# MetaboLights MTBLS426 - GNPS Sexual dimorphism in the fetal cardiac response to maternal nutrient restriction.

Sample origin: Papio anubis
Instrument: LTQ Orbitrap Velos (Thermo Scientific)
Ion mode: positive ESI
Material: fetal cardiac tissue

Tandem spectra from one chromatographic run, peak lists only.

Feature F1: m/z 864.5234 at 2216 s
439.3666=1.000,
341.2886=0.477,
698.5433=0.374,
846.6053=0.292,
805.5029=0.280,
562.5943=0.271,
485.4693=0.260,
580.3967=0.249,
626.3583=0.163,
723.4626=0.135,
832.6363=0.134,
706.5253=0.134,
395.3632=0.108,
652.5730=0.096,
453.4415=0.091,
847.6979=0.086,
741.5325=0.085,
529.4507=0.071,
264.1655=0.070,
814.7449=0.067,
821.6265=0.065,
777.6917=0.061,
679.7534=0.057,
511.5581=0.056,
732.6820=0.055,
762.6990=0.052,
800.6580=0.047,
828.6907=0.046,
766.6379=0.045,
557.4418=0.044,
499.7310=0.041,
730.5541=0.040,
812.7207=0.038,
806.5226=0.038,
712.9635=0.038,
801.7394=0.037

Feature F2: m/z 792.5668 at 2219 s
774.7329=1.000,
758.6463=0.365,
651.6268=0.330,
457.2704=0.276,
184.0124=0.275,
607.7361=0.244,
756.6695=0.166,
775.6364=0.108,
733.5391=0.106,
652.5790=0.102,
749.5918=0.082,
536.2847=0.077,
669.7302=0.068,
774.0996=0.063,
742.6236=0.061,
606.7853=0.056,
660.6290=0.049,
692.6885=0.048,
674.6235=0.041,
509.1335=0.040,
750.6711=0.035,
734.6519=0.034,
495.3977=0.030,
650.7716=0.028,
772.8150=0.027,
337.1899=0.026,
630.5397=0.026,
537.5500=0.026,
580.4056=0.026,
641.9969=0.025,
746.1935=0.025,
675.7161=0.024,
359.3053=0.024,
740.8341=0.021,
668.9473=0.021,
731.7390=0.021

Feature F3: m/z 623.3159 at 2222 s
567.3496=1.000,
511.2066=0.278,
566.3539=0.272,
510.2338=0.191,
434.1971=0.102,
336.1902=0.087,
337.2520=0.083,
335.1612=0.054,
455.2153=0.047,
241.1002=0.046,
242.1642=0.045,
273.2816=0.045,
272.1892=0.044,
433.2633=0.042,
435.1819=0.040,
280.0645=0.040,
605.5697=0.034,
271.2927=0.034,
215.1957=0.027,
243.2476=0.025,
565.3597=0.024,
559.4434=0.020,
216.1634=0.020,
509.1966=0.018,
341.3884=0.017,
511.8383=0.016,
281.1145=0.015,
519.5004=0.015,
279.1395=0.015,
454.2685=0.014,
245.1522=0.013,
563.7479=0.013,
160.0319=0.013,
377.1733=0.012,
222.9946=0.012,
547.7414=0.011

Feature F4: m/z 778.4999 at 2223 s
637.5747=1.000,
760.6592=0.339,
597.5330=0.129,
719.6877=0.042,
654.7597=0.038,
735.6919=0.034,
512.3815=0.032,
680.7607=0.031,
619.6535=0.029,
720.6574=0.023,
655.6986=0.022,
761.5933=0.022,
184.0438=0.019,
340.2762=0.018,
747.0821=0.017,
678.7354=0.014,
494.3250=0.013,
638.4320=0.013,
681.7618=0.013,
392.2953=0.012,
341.4028=0.012,
313.3913=0.010,
456.3502=0.010

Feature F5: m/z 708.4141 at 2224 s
390.2770=1.000,
690.7714=0.470,
690.1534=0.400,
649.4256=0.283,
583.9062=0.281,
665.5823=0.256,
184.0343=0.252,
621.4138=0.224,
685.7714=0.219,
650.5316=0.199,
647.4903=0.197,
638.2979=0.146,
678.0533=0.141,
392.4627=0.138,
582.4733=0.133,
345.3129=0.131,
364.3754=0.130,
691.6125=0.130,
449.0956=0.127,
473.4455=0.121,
442.2800=0.118,
619.3032=0.104,
676.5418=0.103,
562.8665=0.098,
626.8690=0.086,
601.8293=0.081,
317.2887=0.080,
341.1104=0.072,
549.7167=0.070,
451.3689=0.069,
596.4494=0.068,
654.5396=0.064,
403.2898=0.059,
610.5745=0.058,
310.3492=0.056,
554.2147=0.056

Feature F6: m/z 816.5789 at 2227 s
798.6589=1.000,
183.9757=0.212,
782.6456=0.191,
675.5347=0.133,
716.5667=0.088,
757.5618=0.079,
780.5878=0.069,
676.4918=0.053,
631.6226=0.050,
799.7895=0.045,
392.3633=0.042,
548.4271=0.040,
461.3156=0.030,
462.2222=0.029,
784.5544=0.027,
639.6023=0.022,
773.4653=0.021,
425.3669=0.020,
657.6891=0.019,
698.6143=0.018,
655.5798=0.016,
638.6362=0.016,
479.4229=0.015,
532.4344=0.015,
739.5930=0.014,
341.3874=0.014,
389.3885=0.012,
407.3466=0.012,
772.6450=0.011,
666.6563=0.010

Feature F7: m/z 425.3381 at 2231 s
408.3860=1.000,
407.3845=0.859,
365.3236=0.323,
367.3854=0.221,
283.2462=0.212,
369.3366=0.188,
351.2578=0.176,
417.0977=0.139,
333.4021=0.107,
175.0587=0.106,
327.7482=0.092,
355.8111=0.092,
123.0379=0.090,
389.4223=0.082,
219.1015=0.077,
195.0062=0.076,
366.3650=0.073,
383.0138=0.067,
299.3259=0.066,
148.9619=0.063,
324.3354=0.063,
221.0972=0.062,
211.1745=0.057,
361.2633=0.056,
363.3459=0.054,
337.3354=0.052,
251.2585=0.052,
279.2397=0.052,
381.4061=0.050,
397.2256=0.048,
399.1811=0.048,
379.1142=0.046,
209.2068=0.045,
321.0706=0.042,
405.0826=0.042,
163.0829=0.042

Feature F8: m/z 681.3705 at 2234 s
663.6150=1.000,
621.5272=0.407,
623.5739=0.295,
581.7842=0.293,
543.5501=0.198,
664.7754=0.160,
659.2224=0.159,
483.4574=0.152,
515.8578=0.151,
387.2787=0.135,
442.3551=0.130,
432.1946=0.127,
645.6052=0.126,
625.4044=0.124,
289.2571=0.124,
523.3176=0.117,
557.7733=0.115,
545.5500=0.111,
562.2341=0.111,
559.7746=0.110,
499.4270=0.110,
604.4796=0.108,
601.6138=0.107,
611.4026=0.101,
357.2545=0.099,
540.3826=0.096,
593.3732=0.092,
379.3374=0.085,
622.5698=0.080,
197.1207=0.079,
525.6933=0.074,
398.3989=0.073,
341.2428=0.073,
412.1286=0.072,
650.5492=0.072,
216.1702=0.071

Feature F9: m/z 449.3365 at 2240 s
431.3890=1.000,
440.7000=0.277,
393.2664=0.272,
386.2479=0.176,
389.2987=0.164,
239.2101=0.164,
245.2059=0.136,
411.8709=0.126,
293.2733=0.125,
391.2313=0.125,
433.1937=0.124,
183.0650=0.104,
405.3447=0.101,
428.2177=0.096,
421.4102=0.093,
275.2079=0.091,
219.2592=0.088,
432.3384=0.088,
269.0410=0.085,
420.5096=0.072,
315.1130=0.072,
286.1686=0.068,
107.0570=0.061,
362.9996=0.061,
97.0642=0.060,
171.1991=0.056,
387.4437=0.055,
299.2393=0.055,
197.0168=0.053,
309.2461=0.053,
369.0089=0.049,
377.7617=0.046,
257.1052=0.044,
392.3116=0.041,
332.2021=0.041,
385.3794=0.039

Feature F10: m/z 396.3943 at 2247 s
378.4276=1.000,
379.3768=0.917,
354.7122=0.463,
336.3508=0.406,
200.0963=0.324,
97.0866=0.316,
361.3141=0.309,
222.1486=0.212,
121.1309=0.208,
350.4258=0.207,
278.2435=0.198,
364.4448=0.197,
130.0132=0.184,
306.2561=0.156,
390.4773=0.149,
204.1262=0.146,
181.0198=0.145,
322.2516=0.145,
270.1194=0.142,
309.2671=0.141,
260.2611=0.140,
265.1956=0.135,
189.1348=0.127,
297.1575=0.120,
296.3005=0.109,
220.8204=0.108,
112.0537=0.102,
281.2794=0.101,
308.2843=0.100,
280.3121=0.098,
351.3692=0.092,
158.1936=0.091,
122.0879=0.085,
211.1229=0.069,
282.2408=0.069,
99.0329=0.068

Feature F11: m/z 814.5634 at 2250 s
796.6469=1.000,
629.6898=0.412,
673.6138=0.388,
461.3232=0.254,
755.6881=0.244,
184.0263=0.226,
770.7038=0.156,
778.6669=0.115,
655.7156=0.104,
780.7188=0.104,
797.7018=0.093,
762.6484=0.093,
594.5421=0.067,
341.3868=0.066,
771.6572=0.055,
754.6785=0.053,
782.7576=0.052,
714.6851=0.050,
637.6896=0.049,
753.6599=0.047,
634.6179=0.046,
737.7037=0.040,
726.6597=0.039,
631.7119=0.034,
628.7723=0.030,
674.6363=0.028,
725.7273=0.028,
764.6948=0.028,
390.3080=0.024,
741.7418=0.022,
756.5736=0.021,
479.3809=0.021,
560.5217=0.017,
613.6725=0.016,
630.7783=0.016,
654.6036=0.016

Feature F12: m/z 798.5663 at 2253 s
780.6315=1.000,
183.9847=0.888,
739.6057=0.279,
657.5727=0.185,
738.5847=0.074,
407.2591=0.072,
392.2139=0.063,
755.6570=0.049,
639.5846=0.040,
615.6555=0.040,
762.7351=0.040,
764.5881=0.030,
675.5718=0.026,
389.3368=0.025,
658.7609=0.025,
558.5121=0.024,
522.4722=0.024,
754.6450=0.023,
613.8314=0.023,
789.5131=0.020,
740.7515=0.020,
341.3969=0.016,
185.0926=0.014,
781.4452=0.013,
514.3608=0.013,
534.4472=0.013,
737.4489=0.012,
638.6398=0.011,
540.6456=0.011,
698.5770=0.011,
518.6210=0.010,
417.4296=0.010

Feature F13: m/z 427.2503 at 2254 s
427.2511=1.000,
265.0741=0.132,
194.9958=0.123,
263.0584=0.122,
210.9908=0.099,
247.0635=0.086,
279.0896=0.082,
229.0013=0.081,
197.0113=0.061,
281.0688=0.060,
179.0009=0.059,
279.0535=0.052,
347.1520=0.047,
213.0064=0.045,
295.0847=0.041,
297.0642=0.033,
277.0739=0.033,
261.0786=0.031,
180.9801=0.029,
196.9746=0.023,
214.9858=0.017,
329.1416=0.015,
345.1379=0.015,
198.9899=0.014,
345.1694=0.013,
164.9850=0.013,
363.1463=0.010,
192.9799=0.008,
212.9696=0.005

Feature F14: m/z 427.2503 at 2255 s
269.1830=1.000,
329.1382=0.983,
261.0376=0.898,
247.0880=0.848,
178.9951=0.685,
194.8558=0.467,
263.0842=0.445,
279.1000=0.307,
345.1245=0.290,
347.2551=0.282,
129.0351=0.219,
265.0973=0.176,
211.0134=0.164,
367.2394=0.159,
287.2962=0.151,
248.1256=0.139,
277.0680=0.129,
409.4643=0.108,
197.0660=0.106,
295.0741=0.101,
165.1480=0.074,
185.0805=0.072,
181.0186=0.070,
315.1619=0.069,
343.3773=0.068,
353.3753=0.068,
363.2841=0.066,
110.9234=0.063,
280.2019=0.059,
264.1492=0.053,
348.1123=0.050,
391.2351=0.049,
99.0932=0.048,
281.1431=0.047,
213.1657=0.046,
193.0119=0.044

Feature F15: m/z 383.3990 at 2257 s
365.4397=1.000,
281.2851=0.355,
323.2101=0.233,
247.3077=0.212,
366.2227=0.190,
338.6591=0.146,
123.0893=0.140,
337.3455=0.140,
175.1806=0.137,
253.2758=0.133,
339.3614=0.131,
109.0827=0.129,
183.2161=0.105,
366.8306=0.104,
233.1465=0.103,
341.3887=0.101,
127.0155=0.101,
95.0712=0.101,
271.1152=0.099,
245.2337=0.094,
322.2599=0.089,
154.9970=0.087,
191.1981=0.077,
239.2057=0.077,
299.3240=0.077,
193.1931=0.077,
363.7422=0.071,
301.3535=0.069,
121.1074=0.063,
171.1482=0.062,
278.1664=0.060,
164.8770=0.060,
351.3091=0.056,
241.1718=0.055,
251.1534=0.055,
276.3211=0.053

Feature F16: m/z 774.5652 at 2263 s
756.6794=1.000,
183.9999=0.171,
633.7139=0.116,
731.6838=0.023,
185.0628=0.022,
674.6520=0.017,
615.6778=0.017,
186.0590=0.014,
390.3914=0.014,
757.8375=0.012,
436.4354=0.012

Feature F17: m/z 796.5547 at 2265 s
184.0731=1.000,
613.4788=0.203,
737.4705=0.125,
796.5450=0.068,
655.4908=0.035,
146.9816=0.015,
104.1069=0.012,
124.9996=0.012,
612.4675=0.012,
637.4817=0.012,
778.5040=0.011,
708.4209=0.011

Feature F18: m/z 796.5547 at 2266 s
737.5801=1.000,
778.6348=0.315,
184.0098=0.292,
655.5938=0.226,
613.5849=0.105,
736.9516=0.076,
738.5393=0.067,
708.5573=0.065,
753.5963=0.044,
779.6896=0.041,
637.6121=0.031,
760.5364=0.030,
698.7744=0.028,
678.5662=0.023,
777.8124=0.020,
512.3463=0.020,
407.1717=0.020,
764.7026=0.018,
611.5776=0.017,
696.5577=0.017,
735.7039=0.017,
673.7425=0.015,
656.6002=0.014,
754.5785=0.014,
752.6517=0.013,
719.7330=0.013,
530.4609=0.013,
762.6785=0.010

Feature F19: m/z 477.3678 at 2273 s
459.4471=1.000,
460.4676=0.415,
341.3874=0.300,
419.3443=0.292,
468.8917=0.276,
389.3620=0.263,
433.4984=0.191,
431.3263=0.174,
266.2128=0.167,
447.2436=0.136,
399.4532=0.134,
211.0558=0.112,
445.3690=0.104,
233.1088=0.104,
427.5070=0.092,
403.3981=0.089,
396.3757=0.086,
392.2743=0.079,
164.1913=0.075,
267.2452=0.071,
384.9511=0.070,
418.4325=0.068,
123.1347=0.058,
313.3738=0.056,
365.3423=0.053,
239.0939=0.052,
325.2687=0.051,
453.3597=0.051,
290.1806=0.050,
434.6586=0.048,
209.1009=0.047,
381.3360=0.045,
255.3008=0.044,
442.6887=0.042,
337.2945=0.042,
421.2130=0.041

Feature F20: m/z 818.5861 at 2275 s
800.6325=1.000,
718.5847=0.626,
759.5405=0.524,
678.5435=0.502,
184.0585=0.189,
633.6192=0.183,
782.6815=0.096,
677.5640=0.087,
784.6547=0.073,
786.6497=0.066,
775.4919=0.064,
732.6631=0.053,
731.5969=0.049,
757.6822=0.048,
659.6523=0.046,
695.7161=0.043,
536.3210=0.042,
747.8369=0.036,
635.5658=0.035,
392.2998=0.033,
783.7091=0.027,
393.3390=0.027,
373.2202=0.026,
534.3922=0.024,
481.9741=0.024,
427.4271=0.023,
810.1657=0.022,
660.6872=0.022,
756.8096=0.021,
691.3881=0.020,
760.6238=0.020,
748.7154=0.019,
631.7345=0.019,
478.4711=0.019,
774.2916=0.019,
788.2900=0.019

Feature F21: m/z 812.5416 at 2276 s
753.5058=1.000,
627.6030=0.492,
794.6253=0.362,
724.5373=0.287,
735.5549=0.236,
780.6797=0.210,
795.6569=0.145,
388.1998=0.138,
629.6662=0.136,
643.5887=0.111,
671.6650=0.104,
585.4432=0.097,
184.0632=0.081,
754.5634=0.060,
611.5498=0.054,
559.4865=0.049,
500.3372=0.046,
725.6874=0.044,
642.6695=0.043,
501.3226=0.039,
769.4918=0.033,
605.7084=0.033,
714.6887=0.030,
736.5470=0.029,
207.8833=0.028,
672.5903=0.027,
762.6567=0.026,
341.2098=0.022,
613.3824=0.022,
583.5154=0.019,
653.5563=0.018,
776.6196=0.017,
779.7923=0.017,
421.3857=0.016,
727.2878=0.014,
729.6315=0.014

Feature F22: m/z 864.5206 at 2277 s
439.4503=1.000,
341.3168=0.643,
846.6375=0.539,
805.6155=0.403,
832.6931=0.338,
485.5521=0.326,
698.6155=0.322,
678.5724=0.258,
580.5967=0.251,
562.4955=0.245,
732.6792=0.228,
515.4873=0.216,
723.6832=0.212,
679.6970=0.198,
557.3593=0.171,
626.4776=0.164,
782.6755=0.155,
800.7278=0.150,
828.7070=0.147,
656.5023=0.142,
814.7320=0.119,
652.6148=0.115,
395.4103=0.102,
529.4152=0.099,
821.6580=0.093,
847.7934=0.091,
777.6711=0.088,
531.4665=0.079,
371.3220=0.077,
634.5863=0.076,
766.6599=0.075,
654.4296=0.072,
845.9954=0.072,
776.5717=0.071,
453.5168=0.069,
681.7047=0.069

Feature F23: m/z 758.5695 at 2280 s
184.0420=1.000,
740.8027=0.210,
617.6682=0.131,
518.5226=0.082,
185.0120=0.034,
635.6621=0.030,
186.0557=0.021,
699.6314=0.019,
496.4915=0.015,
740.1721=0.014,
535.6454=0.014,
741.9182=0.014,
722.6075=0.013,
367.3202=0.012,
599.8526=0.012,
573.7177=0.011,
749.5515=0.011,
502.6951=0.010,
281.1402=0.010

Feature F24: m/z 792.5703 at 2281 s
774.7083=1.000,
184.0240=0.322,
758.7422=0.235,
651.7164=0.109,
607.7216=0.086,
733.7805=0.056,
756.8425=0.043,
652.6801=0.029,
775.7610=0.025,
692.7858=0.021,
664.6331=0.019,
734.7825=0.018,
606.7883=0.017,
605.7438=0.017,
694.5511=0.016,
509.7095=0.016,
678.7203=0.015,
669.8204=0.015,
749.6815=0.014,
695.5573=0.014,
760.6139=0.013,
521.5869=0.011,
620.7328=0.011,
536.6592=0.010,
668.9064=0.010,
644.6821=0.010

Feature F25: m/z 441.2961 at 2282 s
423.3949=1.000,
315.2704=0.525,
424.4319=0.405,
381.2470=0.208,
129.1443=0.204,
433.0964=0.167,
369.2758=0.166,
191.1941=0.151,
413.5067=0.151,
181.1225=0.147,
243.2725=0.145,
296.3309=0.135,
409.4054=0.130,
259.3131=0.124,
415.0721=0.105,
383.4000=0.090,
385.3835=0.083,
425.1937=0.081,
170.9804=0.073,
325.2014=0.072,
310.1680=0.070,
330.1229=0.068,
269.2038=0.065,
345.3661=0.057,
267.2482=0.055,
412.4896=0.050,
297.1912=0.049,
283.2488=0.047,
241.0096=0.044,
363.3317=0.043,
388.0944=0.043,
251.8890=0.042,
265.2230=0.041,
299.1839=0.040,
355.3065=0.038,
203.2074=0.038

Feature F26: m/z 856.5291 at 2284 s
708.6193=1.000,
838.6306=0.998,
585.5543=0.878,
715.6844=0.811,
341.3408=0.706,
797.6843=0.581,
671.7147=0.484,
856.5171=0.459,
720.6061=0.410,
738.4077=0.353,
639.6448=0.350,
824.6090=0.349,
820.6319=0.345,
752.6379=0.278,
611.5626=0.264,
813.7258=0.231,
796.6614=0.222,
769.6855=0.215,
425.3916=0.211,
697.7173=0.192,
806.7614=0.180,
661.7604=0.179,
597.5074=0.171,
726.6778=0.171,
184.0179=0.169,
613.6438=0.166,
477.6811=0.161,
466.3498=0.152,
651.9159=0.150,
762.6338=0.143,
668.5430=0.139,
780.5811=0.138,
690.8131=0.138,
763.6588=0.136,
795.5443=0.131,
822.6525=0.129

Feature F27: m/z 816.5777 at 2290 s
798.6826=1.000,
782.6602=0.195,
183.9773=0.188,
675.5043=0.161,
757.5450=0.114,
780.5809=0.067,
631.6553=0.060,
716.6347=0.059,
784.6419=0.059,
657.6823=0.053,
392.3056=0.052,
676.5478=0.038,
755.4731=0.032,
678.6138=0.027,
434.2539=0.026,
799.8494=0.025,
639.5040=0.023,
519.5810=0.023,
739.6255=0.022,
773.6471=0.021,
642.6151=0.019,
764.6423=0.018,
548.4270=0.017,
407.3284=0.016,
737.6597=0.016,
545.5451=0.015,
762.6917=0.015,
560.3882=0.015,
389.2380=0.015,
477.4641=0.015,
311.3561=0.014,
718.7238=0.013,
479.4844=0.013,
487.1861=0.013,
686.7823=0.012,
602.5962=0.012

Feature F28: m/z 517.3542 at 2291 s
461.4020=1.000,
499.0308=0.510,
460.1596=0.464,
500.5425=0.460,
459.4178=0.355,
473.6839=0.338,
313.3857=0.267,
363.3452=0.256,
453.4717=0.250,
447.3887=0.237,
329.3356=0.235,
433.0663=0.225,
457.7804=0.224,
349.4227=0.189,
396.3540=0.173,
341.3286=0.164,
429.4862=0.158,
482.3605=0.143,
275.2905=0.142,
369.3235=0.138,
332.2371=0.135,
471.4441=0.126,
149.1258=0.124,
441.4542=0.121,
179.1915=0.118,
193.1164=0.117,
458.5002=0.115,
389.3781=0.112,
489.7069=0.100,
331.1798=0.091,
207.1601=0.091,
492.3608=0.090,
487.8742=0.090,
478.2424=0.086,
175.0071=0.082,
288.0453=0.081

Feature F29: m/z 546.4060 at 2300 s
529.5475=1.000,
528.5713=0.450,
522.3071=0.438,
507.0531=0.328,
412.4047=0.169,
486.8376=0.106,
491.0981=0.094,
476.2596=0.076,
511.4863=0.069,
472.4515=0.067,
265.2850=0.066,
490.3635=0.057,
326.0143=0.057,
241.1643=0.056,
317.2747=0.055,
339.2011=0.054,
518.6230=0.053,
335.0116=0.050,
434.2323=0.050,
509.4586=0.049,
234.1349=0.049,
297.2899=0.044,
392.6623=0.043,
405.2770=0.043,
514.8639=0.042,
291.3159=0.042,
470.6810=0.041,
500.5397=0.041,
493.2170=0.040,
200.1764=0.040,
417.2392=0.038,
485.4158=0.038,
385.2046=0.038,
399.3595=0.037,
378.3029=0.036,
375.8586=0.036

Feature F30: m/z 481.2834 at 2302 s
423.3760=1.000,
421.4901=0.867,
207.9527=0.797,
445.4044=0.687,
440.4376=0.570,
123.1154=0.455,
439.4565=0.411,
309.2959=0.397,
306.9730=0.373,
179.2047=0.343,
422.4610=0.307,
397.2670=0.287,
436.4320=0.282,
418.4363=0.280,
393.3951=0.273,
353.3877=0.260,
383.4286=0.260,
425.4105=0.256,
382.4690=0.252,
366.3616=0.237,
323.7189=0.233,
454.2064=0.217,
370.1741=0.209,
180.1938=0.198,
127.0118=0.188,
175.9531=0.186,
266.8375=0.182,
362.0107=0.178,
349.3675=0.169,
315.3767=0.167,
391.3939=0.166,
275.2173=0.154,
434.5228=0.153,
388.3130=0.143,
341.4215=0.142,
368.2814=0.141

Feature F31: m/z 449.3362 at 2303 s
431.4865=1.000,
432.4291=0.245,
419.4956=0.216,
433.3044=0.210,
391.3427=0.182,
413.5017=0.135,
389.2589=0.134,
417.4539=0.124,
441.0977=0.100,
393.3029=0.099,
290.2859=0.097,
428.3419=0.095,
218.1728=0.092,
221.8470=0.079,
400.2362=0.076,
395.9409=0.072,
390.3881=0.068,
320.3139=0.061,
279.2538=0.060,
330.2729=0.058,
327.2589=0.053,
362.1684=0.047,
405.4616=0.047,
341.0957=0.046,
235.0186=0.045,
276.1493=0.045,
342.8228=0.045,
125.0606=0.043,
438.3708=0.042,
375.3285=0.040,
245.2101=0.039,
308.2787=0.036,
340.3545=0.035,
350.3648=0.035,
403.1945=0.035,
135.1249=0.034

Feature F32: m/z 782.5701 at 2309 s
184.0210=1.000,
723.6776=0.594,
641.6830=0.168,
764.6962=0.163,
599.6776=0.101,
723.0070=0.055,
392.3419=0.039,
390.8677=0.025,
184.8063=0.022,
724.7604=0.018,
670.6527=0.013,
623.8092=0.012,
341.2812=0.011,
695.6192=0.011,
518.5086=0.011,
739.6833=0.010

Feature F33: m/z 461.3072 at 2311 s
349.1829=1.000,
348.1799=0.683,
292.1180=0.428,
177.0907=0.350,
293.1195=0.271,
291.1141=0.160,
429.3734=0.140,
165.0891=0.090,
149.0964=0.072,
191.1435=0.072,
259.3255=0.065,
416.7294=0.064,
151.8475=0.061,
382.4243=0.061,
425.3375=0.060,
247.2390=0.060,
168.0504=0.060,
172.9374=0.053,
207.9565=0.046

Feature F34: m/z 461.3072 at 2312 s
405.2866=1.000,
404.3238=0.347,
429.3943=0.192,
349.2269=0.139,
348.1549=0.100,
403.3702=0.078,
443.3687=0.048,
411.4001=0.026,
444.4355=0.018,
401.4420=0.017,
347.3134=0.016,
373.4274=0.012,
431.2200=0.010,
289.2502=0.010

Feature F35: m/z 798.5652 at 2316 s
184.0130=1.000,
780.6876=0.528,
739.6142=0.454,
657.6189=0.186,
615.6068=0.075,
738.7418=0.066,
407.3431=0.046,
762.7065=0.035,
639.6101=0.034,
698.5215=0.030,
658.6371=0.030,
740.6397=0.026,
392.3948=0.026,
737.6927=0.024,
781.5904=0.024,
755.6185=0.019,
632.3808=0.019,
766.7294=0.017,
516.4762=0.016,
522.4049=0.016,
746.7870=0.015,
613.7917=0.015,
389.3678=0.014,
341.4111=0.014,
530.3578=0.014,
184.8570=0.013,
586.6503=0.012,
754.5975=0.012,
700.7993=0.011,
536.4734=0.011,
779.6389=0.010

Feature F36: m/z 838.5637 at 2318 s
655.4905=1.000,
184.0731=0.745,
567.4019=0.293,
146.9818=0.241,
691.3891=0.167,
779.4813=0.167,
637.4808=0.160,
697.4929=0.124,
655.6157=0.124,
579.4001=0.116,
304.0907=0.074,
164.0083=0.074,
679.4916=0.073,
526.3256=0.069,
553.3817=0.063,
795.4731=0.061,
341.3050=0.060,
750.4637=0.054,
329.1126=0.054,
651.3638=0.049,
318.1057=0.039,
204.0399=0.039,
467.2516=0.037,
120.9656=0.034,
679.2067=0.031,
124.9998=0.030,
120.1524=0.030,
469.0357=0.030,
812.8794=0.030,
126.0586=0.028,
668.0493=0.028,
500.2440=0.027,
109.0391=0.026,
569.7441=0.026,
777.4796=0.026,
781.2083=0.025

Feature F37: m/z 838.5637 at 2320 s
779.5823=1.000,
653.7068=0.490,
820.6960=0.319,
795.6894=0.200,
750.5790=0.194,
669.5931=0.162,
761.6590=0.152,
655.7172=0.142,
694.5656=0.133,
697.6293=0.095,
821.6331=0.090,
720.6071=0.075,
715.6437=0.068,
806.7387=0.054,
585.5068=0.054,
679.7120=0.046,
637.7140=0.044,
651.3011=0.040,
802.6882=0.039,
780.6213=0.038,
796.8705=0.031,
597.7032=0.029,
698.6975=0.025,
781.6026=0.025,
714.7030=0.022,
738.7258=0.021,
702.6819=0.021,
786.6812=0.019,
530.4344=0.018,
777.7150=0.018,
708.7191=0.017,
610.5396=0.017,
677.6418=0.017,
509.3590=0.015,
611.5406=0.015,
753.6617=0.015

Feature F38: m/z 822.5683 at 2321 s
184.0730=1.000,
639.4945=0.642,
763.4870=0.132,
146.9816=0.064,
681.5055=0.044,
822.5718=0.025,
124.9997=0.023,
599.5012=0.021,
779.4811=0.012,
104.1062=0.011

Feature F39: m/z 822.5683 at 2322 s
763.6307=1.000,
804.6331=0.125,
639.6782=0.112,
184.0250=0.093,
681.7363=0.075,
779.7189=0.056,
762.7784=0.043,
637.6220=0.029,
790.8321=0.021,
556.5516=0.018,
431.3561=0.017,
724.7339=0.016,
761.3632=0.014,
518.6334=0.014,
745.6928=0.014,
786.7805=0.012,
699.2566=0.010

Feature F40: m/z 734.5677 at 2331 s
183.9985=1.000,
611.5623=0.153,
716.6591=0.093,
712.2115=0.042,
694.9979=0.021,
593.7448=0.019,
601.4782=0.017,
666.3017=0.016,
549.5408=0.016,
658.7564=0.014,
633.8849=0.014,
568.2432=0.013,
476.4137=0.013,
626.8253=0.012,
532.4388=0.012,
496.4934=0.012,
184.9194=0.011,
347.3448=0.011,
636.7029=0.011,
526.9999=0.011
